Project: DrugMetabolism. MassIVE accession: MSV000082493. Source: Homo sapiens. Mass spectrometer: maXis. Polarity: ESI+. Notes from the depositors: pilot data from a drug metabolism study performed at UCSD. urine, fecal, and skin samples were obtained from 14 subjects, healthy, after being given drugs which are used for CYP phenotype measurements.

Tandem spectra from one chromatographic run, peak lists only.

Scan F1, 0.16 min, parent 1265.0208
171.057 8
643.833 6
644.013 100
645.011 15
646.006 5
854.636 9
867.992 6
900.511 12
984.961 4
1023.541 8
1031.800 5
1161.223 10

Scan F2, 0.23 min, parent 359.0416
96.923 8
98.869 2
98.917 2
112.895 2
120.006 2
138.047 2
164.027 2
176.026 4
176.874 2
177.976 2
180.902 2
183.044 2
191.040 2
199.987 4
200.989 3
204.020 7
215.013 2
220.957 2
221.045 2
222.872 2
226.006 4
232.901 4
238.828 2
238.945 3
240.972 2
243.031 5
255.032 2
269.046 16
269.197 2
299.016 2
300.937 2
301.032 10
315.051 7
316.010 2
325.102 2
359.041 100

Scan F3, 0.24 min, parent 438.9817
80.947 7
82.942 3
96.912 3
140.904 6
149.993 4
160.031 2
175.119 2
179.991 3
191.037 3
198.859 5
199.983 5
206.889 3
206.981 2
207.006 3
224.892 3
254.826 5
256.820 11
258.825 3
261.015 4
272.857 5
274.845 3
294.998 3
318.809 3
324.055 3
337.038 3
340.984 4
359.050 2
378.917 2
381.022 17
382.013 4
383.017 5
397.000 5
398.994 4
403.007 100
403.973 4
404.009 13

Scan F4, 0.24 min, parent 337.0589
90.976 2
96.922 2
103.988 1
132.000 2
138.049 4
146.015 3
160.030 4
162.046 1
165.967 1
169.978 1
175.045 2
178.008 4
189.063 2
199.199 1
203.053 5
203.074 8
204.023 10
204.080 2
208.888 1
216.891 1
218.920 1
218.993 1
221.086 3
222.869 1
226.900 1
231.075 1
233.051 5
235.067 2
247.056 3
252.893 1
261.044 2
277.023 2
279.055 20
293.073 4
310.062 1
337.060 100

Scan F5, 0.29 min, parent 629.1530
203.055 1
204.022 1
279.054 2
315.079 11
316.082 2
337.060 100
338.063 13
339.060 2
629.151 7

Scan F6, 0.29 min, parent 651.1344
203.054 4
269.048 6
315.078 100
316.078 13
317.079 2
318.101 1
337.062 3
355.024 2
357.019 1
358.982 1
359.043 77
360.043 4
361.050 1
363.996 1
383.104 1
403.006 6
404.014 2
438.984 3
472.982 1
651.135 36

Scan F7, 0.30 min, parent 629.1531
279.055 2
315.080 15
337.060 100
338.064 13
339.065 3
412.964 1
629.153 9

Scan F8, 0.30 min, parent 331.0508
124.008 3
134.999 2
146.012 2
150.060 3
154.941 3
155.045 3
158.989 3
167.080 3
170.015 4
181.068 8
182.008 3
185.017 3
195.043 3
196.016 3
199.076 3
203.048 7
210.097 2
211.104 2
213.053 9
216.028 2
217.088 2
221.062 2
225.014 2
225.048 6
243.063 8
244.056 3
251.043 4
269.050 2
287.056 27
288.050 2
304.955 3
305.013 4
305.070 13
312.065 2
316.039 2
331.051 100

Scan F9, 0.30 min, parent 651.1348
199.988 2
203.052 2
219.029 1
229.737 1
257.073 2
269.046 5
301.036 1
315.012 2
315.078 100
316.082 8
317.082 3
337.058 3
353.027 2
354.038 1
355.035 2
359.041 77
360.045 6
361.032 1
381.046 1
403.001 4
404.009 2
438.981 2
454.956 1
470.927 2
651.137 28

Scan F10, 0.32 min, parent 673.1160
80.947 2
156.077 1
200.991 2
203.079 2
204.020 2
235.042 2
247.064 2
291.049 2
315.078 62
316.084 2
316.132 2
317.083 2
331.051 4
335.019 4
337.061 47
338.060 8
353.036 1
359.050 4
360.137 2
375.017 2
376.987 2
381.022 15
382.023 4
383.030 1
397.002 2
403.001 2
404.004 2
454.959 2
494.958 2
527.081 2
552.382 2
566.007 2
580.979 2
601.023 2
611.859 2
673.118 100

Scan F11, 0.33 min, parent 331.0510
142.015 2
145.022 3
146.013 1
155.050 2
169.037 2
172.029 2
181.063 2
182.031 1
183.045 2
183.075 2
191.042 2
192.000 2
197.055 2
198.028 2
199.069 2
201.056 2
207.041 3
217.089 2
225.055 3
226.057 2
229.077 2
243.063 5
245.045 2
251.039 2
261.062 2
264.928 2
269.036 4
287.057 8
287.124 2
288.058 2
295.026 2
305.059 14
306.066 3
328.998 2
329.083 2
331.051 100

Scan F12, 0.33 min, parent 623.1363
225.048 4
232.922 4
243.067 5
245.932 4
269.048 4
269.936 5
287.056 10
287.946 5
289.942 4
315.077 6
331.048 100
331.951 7
332.049 10
333.053 7
337.061 5
349.057 12
350.061 5
352.942 3
373.964 4
393.975 8
413.972 5
415.967 6
455.984 9
457.980 4
475.989 7
477.987 13
540.009 34
541.016 4
558.012 6
623.138 36

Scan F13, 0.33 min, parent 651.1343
257.058 2
269.047 5
269.078 2
293.063 2
293.104 2
315.079 100
315.820 1
316.085 9
317.076 2
319.042 1
323.994 2
332.049 2
353.039 1
355.993 1
357.012 3
357.041 3
357.314 1
358.999 2
359.044 84
360.014 2
360.048 8
361.039 3
403.037 1
407.251 1
472.930 2
523.064 2
563.071 1
651.136 40

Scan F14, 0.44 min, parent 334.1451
145.087 80
149.015 48
151.022 65
203.054 100
204.042 43
208.045 61
222.033 54
228.051 59
234.014 44
247.049 30
270.056 56
273.053 54
279.055 63
317.045 65
332.056 46
332.207 35

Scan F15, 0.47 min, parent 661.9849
203.054 24
267.942 7
315.079 39
345.978 8
364.881 11
369.000 19
372.779 6
375.016 5
421.055 6
475.827 8
487.962 5
511.010 6
522.982 12
568.904 6
572.828 5
590.945 6
622.025 16
659.911 7
659.988 100

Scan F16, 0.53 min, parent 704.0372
80.948 9
203.051 10
332.046 5
337.056 8
359.037 5
452.061 7
535.004 7
549.021 4
607.083 6
644.011 100
645.029 19
650.708 4
654.706 5

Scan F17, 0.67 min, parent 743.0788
80.948 7
122.059 11
123.059 5
135.002 8
397.116 3
476.150 4
523.015 5
568.053 5
581.938 5
619.974 3
644.010 100
644.808 6
645.009 15
659.983 4
664.899 6
706.976 3
712.406 4

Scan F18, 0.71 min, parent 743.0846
122.062 12
143.054 7
206.886 7
211.051 5
375.009 4
508.865 6
576.753 6
612.844 8
626.815 6
643.953 5
644.012 100
645.008 30
678.860 6
686.977 6

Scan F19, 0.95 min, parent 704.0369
80.948 5
318.856 2
335.074 3
339.910 2
404.911 3
486.718 2
508.872 3
508.941 2
582.016 2
582.156 3
612.826 2
643.827 3
643.868 4
644.014 100
644.972 4
645.014 22
646.023 5
655.817 3
663.012 4

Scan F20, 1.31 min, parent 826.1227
90.976 8
132.079 8
188.067 19
203.048 6
205.095 19
205.141 5
218.966 6
249.063 10
255.029 7
408.872 6
509.928 4
510.725 4
518.016 5
524.949 8
562.949 5
621.816 5
622.027 100
623.027 20
623.950 6
644.009 31
645.004 10
674.980 6
680.994 7
703.968 5
707.937 8
708.967 8
728.864 5
756.500 4
765.905 5
766.846 4
768.040 8
776.824 5

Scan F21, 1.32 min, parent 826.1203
188.073 11
189.072 7
203.053 5
205.102 17
206.095 4
207.099 3
213.083 4
233.076 6
265.247 5
435.273 3
457.984 3
469.085 5
492.847 6
537.948 3
550.818 5
574.874 3
577.855 4
578.826 3
621.929 4
622.027 100
623.035 13
624.040 3
629.792 5
631.904 3
632.909 4
642.985 3
644.015 18
645.023 5
652.896 8
653.855 3
683.232 3
711.155 5
723.979 4
752.950 3
763.308 4

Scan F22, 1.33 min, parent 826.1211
146.061 6
188.050 4
188.071 13
189.073 6
203.057 8
204.053 4
204.818 4
205.047 4
205.095 38
205.821 4
218.976 4
238.969 4
247.932 4
261.051 7
393.979 3
453.984 5
456.986 3
461.850 3
472.905 4
502.915 4
506.049 5
540.016 7
558.030 4
593.032 5
620.880 8
621.871 5
622.033 100
623.035 9
624.014 6
625.942 4
631.052 6
644.019 15
645.023 3
652.110 7
675.966 6
763.401 8

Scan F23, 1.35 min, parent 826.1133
120.988 5
132.987 3
146.058 3
163.083 3
188.069 22
203.052 3
205.055 5
205.104 6
206.093 6
249.063 4
413.979 2
443.962 3
475.999 2
493.018 2
500.519 3
580.836 2
580.886 3
586.341 4
589.944 2
609.857 3
620.123 2
621.916 2
621.967 5
622.029 100
622.156 3
623.033 11
626.226 2
637.872 4
644.002 8
644.053 5
666.369 3
702.758 3
710.956 4
731.874 3
768.971 4
788.135 4

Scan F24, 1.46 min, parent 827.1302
188.044 3
188.070 22
189.073 4
203.053 4
204.961 2
205.098 24
206.078 2
206.103 3
208.060 2
249.016 2
354.934 3
371.976 3
393.966 2
413.981 2
417.004 3
447.133 2
455.971 2
508.427 3
521.170 3
538.005 2
539.990 3
615.094 2
621.962 2
622.028 100
622.132 4
622.973 2
623.041 10
623.138 2
624.043 3
643.949 2
644.010 7
678.947 2
719.028 2
720.835 3
752.052 2
794.974 5

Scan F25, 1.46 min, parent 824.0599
188.068 9
203.050 7
205.048 4
205.096 16
205.178 2
206.095 3
242.083 4
249.068 5
353.959 3
354.930 3
375.956 3
378.994 3
417.276 4
455.977 3
456.975 4
477.981 2
479.025 3
533.099 3
540.021 7
558.997 4
620.807 4
622.027 100
622.837 4
623.043 9
624.039 3
644.016 19
655.972 3
662.818 2
669.799 2
684.996 2
685.054 3
710.375 3
723.984 3
728.839 3
759.084 3
775.939 4

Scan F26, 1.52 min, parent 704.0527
83.022 4
84.081 3
292.860 3
429.979 3
454.887 3
463.958 2
474.288 3
499.006 2
526.786 1
601.041 3
603.019 1
639.390 2
643.881 5
644.011 100
644.632 2
645.020 17
646.009 2
659.909 2
663.996 2
685.015 1

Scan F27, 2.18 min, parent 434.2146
140.069 28
149.014 63
213.956 72
258.182 52
259.184 100
262.921 62
269.053 34
312.888 40
338.949 40
381.880 38
389.963 57
405.253 45

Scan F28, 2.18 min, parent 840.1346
83.019 7
512.713 10
548.769 6
555.021 4
556.852 6
558.868 6
572.844 5
578.811 5
584.727 6
584.966 6
589.845 7
619.924 5
643.317 6
643.845 4
643.937 13
644.007 100
645.016 34
646.015 5
648.248 5
665.297 7
666.721 6
669.647 5
684.868 6
691.816 6
694.641 5
705.312 5
707.265 9
717.879 9
775.037 5
783.738 4
795.810 6
798.963 6
799.653 5
804.129 6

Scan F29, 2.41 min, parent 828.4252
134.999 20
185.085 40
205.094 28
209.088 24
226.116 30
239.102 33
301.159 40
309.156 34
332.128 33
363.148 53
488.073 29
494.715 31
552.973 24
565.304 32
586.904 28
621.163 22
623.046 22
669.329 29
704.004 29
710.798 25
715.892 31
763.423 35
774.393 34
782.220 42
790.091 26
794.936 23
820.186 28
820.943 31
823.552 24
825.089 42
825.665 32
825.913 31
826.755 22
828.425 100

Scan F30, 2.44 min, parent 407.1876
167.070 5
175.027 9
208.059 5
232.984 5
243.036 9
250.991 7
257.100 6
273.120 5
315.094 5
320.215 7
345.396 4
346.710 4
346.962 5
348.881 5
349.182 14
354.201 13
391.096 6
392.103 6
402.237 6
407.189 100

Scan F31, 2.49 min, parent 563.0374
234.777 4
286.891 4
290.977 8
293.014 100
294.018 9
295.007 9
309.976 8
314.020 6
314.991 8
317.004 6
326.984 8
331.027 12
331.058 6
348.970 7
352.126 4
361.676 9
476.968 6
542.142 7

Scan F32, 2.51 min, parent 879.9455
121.022 16
126.050 11
168.066 18
173.122 34
175.038 16
196.058 13
197.041 21
204.085 52
214.069 15
256.077 11
257.149 13
274.092 100
275.092 18
292.027 11
292.103 58
293.113 11
300.184 17
429.178 11
429.253 12
430.740 13
455.226 11
492.967 11
611.011 12
645.006 14
673.828 12
674.352 12
766.402 18
766.679 20
794.985 13
806.675 13
806.933 13
811.738 11
811.784 14
847.440 11
869.145 17
875.793 12

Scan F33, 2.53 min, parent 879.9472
112.039 13
126.065 10
138.043 12
167.033 10
173.128 10
175.031 10
179.034 16
186.073 12
197.041 9
201.117 12
204.082 14
211.109 21
226.121 9
232.073 10
256.081 23
274.093 100
275.095 12
292.100 13
310.098 11
370.207 11
382.209 10
394.060 9
486.843 9
588.274 9
608.320 9
643.996 13
650.359 9
701.742 10
766.408 10
766.908 11
767.398 9
806.956 16
829.111 13
868.628 10
878.065 16
879.950 13

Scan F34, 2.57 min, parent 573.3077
115.083 64
155.077 30
173.093 27
173.127 85
201.123 100
228.131 38
238.156 34
267.190 28
297.152 27
300.198 48
317.217 45
325.219 26
353.211 62
354.213 31
357.680 34
359.866 31
385.720 30
394.215 27
428.249 95
430.808 26
455.754 56
456.258 86
456.503 36
456.740 38
470.759 36
476.914 33
491.776 26
500.284 38
509.265 83
509.598 57
542.964 28
567.274 28

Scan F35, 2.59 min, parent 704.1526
126.054 4
166.049 4
168.036 3
184.056 4
186.075 10
201.123 4
204.086 16
205.089 4
215.070 4
254.146 3
274.048 3
274.092 13
275.094 5
292.103 14
297.189 4
312.179 3
342.210 3
344.933 3
356.962 4
366.870 4
454.156 4
456.253 3
457.260 3
509.594 6
553.855 3
572.905 4
607.659 4
608.668 4
620.835 4
644.009 100
645.006 12
646.014 5
651.349 4
657.225 4
667.857 3
668.319 5

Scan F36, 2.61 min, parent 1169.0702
235.119 42
251.150 45
260.080 49
303.181 49
380.195 43
499.297 88
685.368 46
761.314 49
1045.339 45
1076.690 65
1090.745 49
1116.563 62
1126.436 70
1136.848 41
1151.451 82
1157.913 57
1164.175 58
1164.607 46
1166.318 70
1166.854 100

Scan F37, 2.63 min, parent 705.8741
155.078 13
159.107 7
174.133 6
186.077 8
197.127 6
201.127 11
204.037 6
208.111 6
210.127 7
274.093 13
308.141 7
376.002 6
420.231 11
428.249 9
429.250 6
469.925 6
479.305 6
483.290 13
491.265 16
491.768 6
512.920 6
530.708 7
551.328 6
566.904 6
568.331 15
594.646 9
611.315 10
611.638 7
614.681 8
619.845 6
644.010 100
644.209 6
645.009 29
686.422 10
692.737 8
703.915 27

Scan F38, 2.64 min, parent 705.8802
145.048 8
167.081 6
201.113 10
204.087 8
226.149 6
274.089 8
278.895 5
297.186 5
300.182 5
317.212 9
385.226 6
410.866 5
420.741 5
428.251 6
429.255 5
455.751 5
460.255 5
465.258 5
491.251 5
510.080 5
519.784 5
538.341 5
568.313 5
568.622 6
571.188 5
595.307 5
611.026 5
643.942 5
644.015 100
645.010 15
645.048 7
657.216 5
667.380 6
670.507 6
685.888 6
703.903 11

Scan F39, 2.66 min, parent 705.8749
129.065 5
135.002 7
173.127 12
185.089 4
201.118 13
202.118 6
203.126 5
226.144 5
245.131 5
257.087 5
293.112 5
355.697 5
366.126 5
380.830 5
412.190 4
424.218 4
425.188 4
428.243 5
492.767 4
507.302 5
518.967 4
519.779 5
562.856 4
567.995 9
587.690 6
593.319 4
593.868 4
613.656 11
614.777 7
644.012 100
645.010 14
657.527 7
686.131 6
695.397 4
703.890 10
705.875 10

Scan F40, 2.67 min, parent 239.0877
127.076 7
140.922 5
169.014 10
174.939 7
239.090 100
